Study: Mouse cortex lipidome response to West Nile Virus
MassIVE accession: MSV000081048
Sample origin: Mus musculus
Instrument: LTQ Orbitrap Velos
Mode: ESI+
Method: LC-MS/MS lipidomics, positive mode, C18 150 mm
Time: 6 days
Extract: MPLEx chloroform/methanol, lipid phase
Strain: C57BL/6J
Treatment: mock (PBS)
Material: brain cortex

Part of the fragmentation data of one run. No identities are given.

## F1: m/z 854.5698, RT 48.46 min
854.5703 / 100, 837.5448 / 3, 836.6022 / 4, 811.8751 / 2, 809.9368 / 2, 796.0726 / 2, 795.3551 / 26, 791.6084 / 2,
767.5431 / 23, 734.6927 / 3, 671.5101 / 3, 669.5216 / 2, 588.7631 / 1, 570.4196 / 2, 568.3247 / 1, 526.4197 / 2,
249.8263 / 2, 183.9507 / 32

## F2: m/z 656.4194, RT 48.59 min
611.3628 / 16, 555.3006 / 71, 499.2377 / 100, 443.1757 / 5

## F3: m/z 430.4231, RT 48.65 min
412.4215 / 7, 402.4483 / 24, 394.3908 / 6, 348.1674 / 10, 343.0652 / 30, 342.1343 / 100, 341.0179 / 91, 320.9325 / 30,
319.9747 / 20, 319.0266 / 38, 317.6997 / 11, 275.1979 / 7, 257.2525 / 9, 215.1432 / 11, 210.8675 / 5, 209.0371 / 4,
206.1351 / 12, 205.1880 / 11, 191.1810 / 8, 166.0947 / 36, 165.0409 / 58, 150.0269 / 16

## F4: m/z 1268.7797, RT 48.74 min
1250.9872 / 100, 1237.0485 / 69, 1210.8210 / 23, 1097.7395 / 22, 1082.0510 / 19, 961.8883 / 22, 957.5411 / 19, 913.8344 / 23,
884.3894 / 23, 868.6692 / 28, 860.6035 / 18, 661.5084 / 18, 646.4678 / 18, 643.5111 / 27, 642.5709 / 36, 641.7731 / 26,
629.5770 / 21, 620.5690 / 36, 618.5081 / 47, 617.4114 / 33, 546.5323 / 17, 538.2454 / 19

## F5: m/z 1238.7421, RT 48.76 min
1220.9631 / 100, 1205.0027 / 20, 1175.2463 / 27, 1154.7527 / 20, 1055.5797 / 25, 970.9224 / 23, 954.7963 / 33, 953.4296 / 42,
927.6382 / 35, 803.7344 / 29, 662.4850 / 29, 651.8096 / 23, 612.7213 / 29, 590.6745 / 25, 588.3180 / 34, 587.3033 / 57,
586.4500 / 24, 536.6284 / 49, 517.8717 / 27, 489.4063 / 24, 487.1132 / 24, 332.2953 / 27

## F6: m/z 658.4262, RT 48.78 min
557.3073 / 19, 556.3047 / 7, 501.2451 / 100, 500.2422 / 60, 499.2388 / 9, 445.1825 / 13, 444.1794 / 13

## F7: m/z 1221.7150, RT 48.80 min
1204.0183 / 85, 1189.7656 / 34, 1052.7601 / 18, 955.2289 / 44, 617.3463 / 22, 615.4243 / 35, 611.3087 / 100, 599.4792 / 7,
598.4122 / 54, 595.3452 / 16, 586.4087 / 10, 573.4890 / 5, 571.3284 / 15, 555.4547 / 21, 501.5376 / 52, 492.3587 / 52,
401.2495 / 16

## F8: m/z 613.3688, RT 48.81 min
557.3071 / 27, 556.3043 / 5, 501.2446 / 100, 500.2416 / 51, 499.2387 / 5, 445.1819 / 10, 444.1793 / 8

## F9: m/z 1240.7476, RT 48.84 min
1223.9385 / 34, 1223.0005 / 100, 1222.2112 / 20, 1208.9142 / 83, 1113.7769 / 19, 1111.7811 / 23, 1091.8744 / 18, 1072.0427 / 17,
1053.9353 / 18, 1013.5070 / 18, 856.6089 / 21, 700.4465 / 17, 682.5486 / 23, 633.5290 / 33, 631.4988 / 19, 600.5029 / 24,
590.3712 / 25, 552.3599 / 20, 520.3877 / 20, 501.3939 / 24, 492.5984 / 18, 433.2765 / 19

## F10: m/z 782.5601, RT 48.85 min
583.5769 / 8, 185.9990 / 13, 185.0274 / 28, 183.9962 / 100

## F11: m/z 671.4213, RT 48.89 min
385.2342 / 100, 367.2448 / 4, 269.2965 / 8, 203.2037 / 7, 183.1983 / 5, 145.1842 / 6

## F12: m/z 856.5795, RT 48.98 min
838.3589 / 10, 769.3754 / 35, 758.6229 / 28, 755.8776 / 12, 733.5574 / 15, 692.5938 / 4, 671.3907 / 4, 661.5848 / 10,
544.3295 / 12, 526.5290 / 10, 511.2532 / 9, 185.1088 / 15, 184.0116 / 100
